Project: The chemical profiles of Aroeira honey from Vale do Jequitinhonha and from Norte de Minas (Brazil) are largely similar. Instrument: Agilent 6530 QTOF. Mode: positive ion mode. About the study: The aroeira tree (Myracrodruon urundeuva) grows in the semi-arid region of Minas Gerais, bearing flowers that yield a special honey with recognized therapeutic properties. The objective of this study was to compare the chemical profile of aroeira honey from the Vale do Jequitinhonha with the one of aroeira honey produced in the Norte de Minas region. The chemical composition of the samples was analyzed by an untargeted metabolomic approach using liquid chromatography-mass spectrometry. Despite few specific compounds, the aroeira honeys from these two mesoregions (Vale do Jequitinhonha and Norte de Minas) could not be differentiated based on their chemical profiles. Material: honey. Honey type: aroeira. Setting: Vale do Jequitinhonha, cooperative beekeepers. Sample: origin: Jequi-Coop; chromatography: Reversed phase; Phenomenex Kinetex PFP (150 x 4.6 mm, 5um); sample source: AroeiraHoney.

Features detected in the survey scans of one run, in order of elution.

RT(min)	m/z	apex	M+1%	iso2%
9.19	311.093	9.3e2	-	-
9.20	111.081	3.9e3	-	-
9.20	541.225	3.5e3	31	36
9.20	431.209	3.4e3	-	-
9.20	243.024	3.3e3	-	-
9.20	249.092	3.2e3	-	-
9.20	468.191	3.0e3	-	-
9.20	223.064	2.2e3	-	-
9.20	565.107	2.2e3	-	-
9.20	119.086	2.2e3	-	-
9.20	497.234	2.1e3	-	-
9.20	221.102	2.1e3	-	-
9.20	193.109	1.8e3	-	-
9.20	111.012	1.8e3	-	-
9.20	241.105	1.7e3	-	-
9.20	439.231	1.6e3	-	-
9.20	623.113	1.5e3	-	-
9.20	573.140	1.5e3	-	-
9.20	321.094	1.4e3	-	-
9.20	142.947	1.3e3	-	-
9.20	465.233	1.3e3	-	-
9.20	266.069	1.2e3	-	-
9.20	307.058	1.2e3	-	-
9.20	140.068	1.2e3	-	-
9.20	529.194	1.1e3	-	-
9.20	294.074	1.0e3	-	-
9.20	505.135	1.0e3	-	-
9.20	139.005	1.0e3	-	-
9.20	191.074	3.2e3	-	-
9.20	143.002	3.0e3	-	-
9.20	383.299	2.9e3	-	-
9.20	393.124	2.3e3	-	-
9.20	465.186	1.5e3	-	-
9.20	227.055	1.4e3	-	-
9.20	399.260	1.4e3	-	-
9.20	291.079	1.2e3	-	-
9.20	119.017	1.2e3	-	-
9.20	245.023	1.2e3	-	-
9.20	248.095	1.1e3	-	-
9.20	105.039	1.1e3	-	-
9.20	547.130	1.0e3	-	-
9.21	443.138	1.1e3	-	-
9.21	181.016	9.2e2	-	-
9.22	211.082	1.4e3	-	-
9.22	318.110	1.1e3	-	-
9.22	122.969	1.0e3	-	-
9.22	323.107	9.7e2	-	-
9.23	229.097	3.9e3	-	-
9.23	273.180	1.5e3	-	-
9.24	147.060	1.9e3	-	-
9.24	137.964	1.2e3	-	-
9.24	341.266	1.1e3	-	-
9.25	147.058	2.8e3	-	-
9.25	362.196	1.8e3	-	-
9.25	112.956	1.4e3	-	-
9.25	109.072	1.0e3	-	-
9.26	258.113	2.2e3	-	-
9.26	150.114	1.5e3	-	-
9.26	141.959	1.1e3	-	-
9.26	325.271	9.5e2	-	-
9.26	140.957	9.4e2	-	-
9.26	144.066	3.5e3	-	-
9.26	121.101	1.4e3	-	-
9.26	349.186	1.4e3	-	-
9.26	228.103	1.2e3	-	-
9.27	285.124	2.8e3	-	-
9.27	319.172	2.5e3	25	-
9.27	255.111	1.5e3	-	-
9.27	279.162	1.5e3	-	-
9.27	305.158	1.4e3	-	-
9.27	105.034	1.3e3	-	-
9.27	233.135	1.2e3	-	-
9.27	234.151	1.1e3	-	-
9.27	441.297	1.1e3	-	-
9.28	215.082	3.9e3	23	-
9.28	287.104	3.5e3	-	-
9.28	411.164	2.3e3	35	-
9.28	336.106	1.1e3	-	-
9.28	153.136	1.0e3	-	-
9.29	169.076	2.3e3	-	-
9.29	337.093	1.1e3	-	-
9.30	271.088	2.8e3	-	-
9.31	289.163	2.5e3	-	-
9.31	382.147	1.3e3	-	-
9.31	186.150	1.1e3	-	-
9.31	139.074	1.6e3	-	-
9.31	353.304	1.0e3	-	-
9.31	194.119	9.2e2	-	-
9.32	124.036	1.1e3	-	-
9.32	313.121	1.1e3	-	-
9.32	223.063	9.2e2	-	-
9.33	329.170	1.4e3	-	-
9.35	463.171	2.2e3	-	-
9.35	351.100	1.8e3	-	-
9.36	265.005	2.7e3	-	-
9.36	286.202	2.6e3	-	-
9.36	217.100	2.2e3	-	-
9.36	399.126	1.5e3	-	-
9.36	300.997	1.4e3	-	-
9.36	127.073	1.4e3	-	-
9.36	172.062	1.3e3	-	-
9.36	141.037	1.2e3	-	-
9.36	234.147	1.0e3	-	-
9.36	389.174	1.0e3	-	-
9.37	194.974	3.3e3	-	-
9.37	191.002	2.6e3	-	-
9.37	359.131	2.1e3	-	-
9.37	399.044	1.6e3	-	-
9.37	303.141	1.5e3	-	-
9.37	316.975	1.4e3	-	-
9.37	153.028	1.3e3	-	-
9.37	279.162	1.1e3	-	-
9.37	175.005	1.1e3	-	-
9.38	218.997	3.8e3	-	-
9.38	425.157	3.5e3	31	-
9.38	249.026	2.2e3	-	-
9.38	421.021	1.5e3	-	-
9.38	244.049	1.4e3	-	-
9.38	204.012	1.3e3	-	-
9.38	105.043	1.2e3	-	-
9.38	147.983	1.0e3	-	-
9.38	151.076	9.5e2	-	-
9.39	107.049	3.3e3	-	-
9.39	251.016	1.9e3	-	-
9.39	229.098	1.3e3	-	-
9.39	244.046	1.1e3	-	-
9.40	123.082	1.5e3	-	-
9.40	315.159	1.2e3	-	-
9.40	367.066	1.1e3	-	-
9.40	343.130	9.2e2	-	-
9.41	371.227	2.4e3	-	-
9.41	129.102	1.7e3	-	-
9.41	123.044	1.3e3	-	-
9.41	119.088	1.2e3	-	-
9.41	152.982	1.0e3	-	-
9.41	352.096	9.7e2	-	-
9.42	388.254	1.6e3	30	-
9.42	267.062	1.4e3	-	-
9.42	162.114	1.2e3	-	-
9.42	207.031	9.3e2	-	-
9.42	174.055	1.4e3	-	-
9.42	339.082	1.1e3	-	-
9.42	122.970	1.1e3	-	-
9.42	216.127	9.9e2	-	-
9.43	138.964	9.8e2	-	-
9.44	109.073	1.1e3	-	-
9.44	183.093	1.1e3	-	-
9.45	257.133	1.2e3	-	-
9.45	283.173	1.2e3	-	-
9.45	270.087	1.0e3	-	-
9.45	245.134	1.0e3	-	-
9.45	109.028	9.3e2	-	-
9.46	176.071	3.5e3	-	-
9.46	148.039	1.4e3	-	-
9.46	335.102	1.1e3	-	-
9.46	170.997	1.1e3	-	-
9.46	141.003	1.0e3	-	-
9.47	269.129	2.8e3	28	-
9.47	410.184	1.4e3	-	-
9.47	267.120	1.2e3	-	-
9.47	132.104	1.1e3	-	-
9.48	185.109	2.0e3	-	-
9.48	347.122	1.9e3	-	-
9.48	209.115	1.8e3	-	-
9.48	305.155	1.5e3	-	-
9.48	289.129	1.2e3	-	-
9.49	407.188	2.5e3	-	-
9.49	279.159	2.1e3	-	-
9.49	133.065	1.2e3	-	-
9.49	163.040	1.1e3	-	-
9.49	204.980	9.8e2	-	-
9.49	124.040	9.5e2	-	-
9.50	158.153	1.2e3	-	-
9.50	317.117	1.2e3	-	-
9.50	425.158	9.9e2	-	-
9.51	329.173	3.4e3	21	-
9.51	126.968	1.2e3	-	-
9.51	379.282	1.0e3	-	-
9.52	158.060	1.4e3	-	-
9.52	352.105	1.1e3	-	-
9.52	249.086	9.7e2	-	-
9.53	274.119	2.9e3	-	-
9.53	188.071	2.1e3	-	-
9.53	217.105	1.2e3	-	-
9.53	160.076	1.2e3	-	-
9.53	203.080	1.0e3	-	-
9.53	297.240	3.2e3	-	-
9.53	179.070	1.7e3	-	-
9.53	128.070	1.7e3	-	-
9.53	313.177	1.4e3	-	-
9.53	123.116	1.4e3	-	-
9.53	325.272	1.3e3	-	-
9.53	186.148	1.3e3	-	-
9.53	261.046	1.3e3	-	-
9.53	129.056	1.1e3	-	-
9.53	223.095	1.0e3	-	-
9.53	425.211	9.2e2	-	-
9.54	347.128	3.3e3	-	-
9.54	121.029	3.0e3	-	-
9.54	393.298	2.9e3	38	-
9.54	315.157	2.5e3	-	-
9.54	161.061	2.1e3	-	-
9.54	127.075	1.4e3	-	-
9.54	273.181	1.3e3	-	-
9.54	273.220	1.0e3	-	-
9.55	473.192	2.7e3	-	-
9.55	162.110	9.3e2	-	-
9.55	243.941	9.2e2	-	-
9.56	128.951	1.8e3	-	-
9.56	331.130	1.8e3	-	-
9.56	110.071	1.4e3	-	-
9.56	349.183	1.3e3	-	-
9.56	120.047	1.3e3	-	-
9.56	321.094	1.1e3	-	-
9.56	145.098	9.8e2	-	-
9.56	341.266	9.4e2	-	-
9.57	109.067	3.8e3	-	-
9.57	414.270	2.4e3	-	-
9.57	321.097	1.0e3	-	-
9.57	265.135	1.0e3	-	-
9.57	128.144	9.9e2	-	-
9.58	162.055	3.3e3	-	-
9.58	172.040	3.1e3	-	-
9.58	943.989	1.7e3	-	-
9.58	382.148	1.5e3	-	-
9.58	105.034	1.2e3	-	-
9.58	335.096	1.1e3	-	-
9.58	313.124	1.1e3	-	-
9.58	116.050	3.8e3	-	-
9.58	195.086	1.9e3	-	-
9.58	136.076	1.4e3	-	-
9.58	273.126	1.2e3	-	-
9.58	117.055	1.1e3	-	-
9.58	265.130	1.1e3	-	-
9.58	429.241	1.1e3	-	-
9.59	391.284	2.1e3	-	-
9.59	371.164	1.3e3	-	-
9.59	132.101	1.0e3	-	-
9.59	207.030	9.3e2	-	-
9.60	303.141	1.9e3	-	-
9.60	158.096	1.6e3	-	-
9.60	200.108	1.2e3	-	-
9.61	319.171	2.7e3	-	-
9.61	123.081	2.3e3	-	-
9.61	394.142	1.8e3	-	-
9.61	273.185	1.5e3	-	-
9.61	360.136	1.4e3	-	-
9.61	152.903	1.2e3	-	-
9.61	116.108	9.4e2	-	-
9.62	159.091	2.8e3	-	-
9.62	244.942	2.1e3	-	-
9.62	260.092	1.7e3	-	-
9.63	214.180	1.5e3	-	-
9.63	173.108	1.4e3	-	-
9.63	167.034	1.2e3	-	-
9.63	349.179	1.2e3	-	-
9.63	128.050	1.0e3	-	-
9.63	409.179	1.5e3	37	-
9.63	345.152	1.1e3	-	-
9.63	477.821	1.0e3	-	-
9.64	284.111	2.6e3	-	-
9.64	261.129	1.9e3	-	-
9.64	216.981	1.0e3	-	-
9.65	109.076	1.3e3	-	-
9.65	353.114	9.8e2	-	-
9.65	122.129	9.4e2	-	-
9.66	267.113	2.0e3	-	-
9.66	276.181	1.3e3	-	-
9.66	337.093	1.2e3	-	-
9.66	367.077	1.1e3	-	-
9.66	259.112	1.0e3	-	-
9.67	265.023	1.4e3	-	-
9.67	122.067	1.2e3	-	-
9.67	121.085	1.2e3	-	-
9.67	201.123	1.0e3	-	-
9.67	349.186	1.0e3	-	-
9.68	341.268	1.1e3	-	-
9.69	161.063	1.7e3	-	-
9.69	209.116	1.3e3	-	-
9.69	181.075	4.0e3	-	-
9.69	195.064	2.8e3	-	-
9.69	233.135	1.3e3	-	-
9.70	333.149	2.1e3	-	-
9.70	263.118	1.6e3	-	-
9.70	134.893	1.4e3	-	-
9.70	137.964	1.2e3	-	-
9.70	162.113	1.1e3	-	-
9.70	115.055	1.1e3	-	-
9.71	128.951	1.7e3	-	-
9.71	367.128	1.5e3	-	-
9.71	273.097	1.2e3	-	-
9.72	331.126	2.2e3	-	-
9.73	211.130	1.5e3	-	-
9.73	353.303	1.4e3	-	-
9.73	116.932	1.3e3	-	-
9.73	141.959	1.2e3	-	-
9.73	255.269	1.0e3	-	-
9.74	217.103	1.4e3	-	-
9.74	349.142	1.7e3	-	-
9.74	123.045	1.7e3	-	-
9.74	271.083	1.3e3	-	-
9.74	345.153	1.3e3	-	-
9.74	363.197	1.2e3	-	-
9.75	109.076	1.5e3	-	-
9.75	234.150	1.4e3	-	-
9.75	271.088	1.3e3	-	-
9.76	513.158	3.8e3	33	-
9.76	399.127	1.4e3	-	-
9.76	371.233	9.4e2	-	-
9.77	331.129	2.2e3	-	-
9.77	253.106	2.0e3	-	-
9.77	212.119	1.1e3	-	-
9.78	445.794	2.0e3	-	-
9.78	533.220	1.3e3	-	-
9.78	441.297	9.4e2	-	-
9.79	160.076	3.5e3	-	-
9.79	432.281	1.8e3	-	-
9.79	415.259	1.7e3	-	-
9.79	171.054	1.3e3	-	-
9.79	122.055	1.1e3	-	-
9.80	150.113	1.3e3	-	-
9.80	317.115	1.1e3	-	-
9.80	216.977	9.7e2	-	-
9.80	367.076	2.1e3	35	-
9.80	161.059	1.3e3	-	-
9.80	158.156	1.2e3	-	-
9.80	225.107	1.2e3	-	-
9.80	289.125	1.1e3	-	-
9.80	311.140	9.8e2	-	-
9.81	195.091	2.2e3	-	-
9.81	309.159	1.5e3	-	-
9.81	213.104	1.3e3	-	-
9.81	167.068	1.1e3	-	-
9.81	127.039	1.0e3	-	-
9.82	100.932	1.7e3	-	-
9.82	303.137	1.6e3	-	-
9.82	128.108	1.1e3	-	-
9.83	229.099	2.4e3	-	-
9.83	324.132	2.0e3	-	-
9.83	311.111	1.3e3	-	-
9.83	134.941	1.0e3	-	-
9.83	111.087	9.6e2	-	-
9.85	201.124	1.5e3	-	-
9.85	234.148	1.2e3	-	-
9.85	112.955	1.7e3	-	-
9.85	132.102	1.5e3	-	-
9.85	239.084	1.1e3	-	-
9.85	227.122	1.1e3	-	-
9.85	273.184	1.1e3	-	-
9.85	128.071	9.7e2	-	-
9.86	451.217	1.8e3	-	-
9.86	161.064	1.6e3	-	-
9.86	273.123	1.5e3	-	-
9.87	217.106	1.3e3	-	-
9.87	159.083	9.4e2	-	-
9.87	446.798	9.4e2	-	-
9.88	145.179	1.4e3	-	-
9.88	132.044	1.2e3	-	-
9.88	166.959	9.4e2	-	-
9.89	233.138	1.2e3	-	-
9.89	162.114	1.1e3	-	-
9.90	123.080	1.0e3	-	-
9.90	204.139	9.7e2	-	-
9.90	223.094	9.6e2	-	-
9.91	149.097	3.3e3	-	-
9.91	121.100	1.7e3	-	-
9.91	150.117	1.6e3	-	-
9.91	355.196	1.3e3	-	-
9.91	125.097	1.2e3	-	-
9.91	265.076	1.2e3	-	-
9.91	251.091	1.1e3	-	-
9.91	167.107	1.1e3	-	-
9.91	313.177	9.9e2	-	-
9.92	191.107	2.8e3	-	-
9.92	333.152	1.8e3	-	-
9.92	105.070	1.5e3	-	-
9.92	111.045	1.2e3	-	-
9.92	289.162	1.1e3	-	-
9.92	145.103	9.8e2	-	-
9.92	217.104	9.5e2	-	-
9.93	131.086	2.5e3	-	-
9.93	307.114	2.0e3	-	-
9.93	183.102	1.7e3	-	-
9.93	172.040	1.5e3	-	-
9.93	279.158	1.1e3	-	-
9.94	304.176	2.9e3	-	-
9.94	149.059	1.8e3	-	-
9.94	163.114	1.5e3	-	-
9.94	297.096	1.4e3	-	-
9.94	119.086	1.1e3	-	-
9.94	154.974	1.0e3	-	-
9.94	136.076	1.0e3	-	-
9.94	271.093	9.5e2	-	-
9.95	337.090	3.9e3	-	-
9.95	135.044	2.7e3	-	-
9.95	360.107	2.5e3	-	-
9.95	210.116	1.3e3	-	-
9.96	142.123	2.1e3	-	-
9.96	352.211	1.8e3	-	-
9.96	122.128	1.0e3	-	-
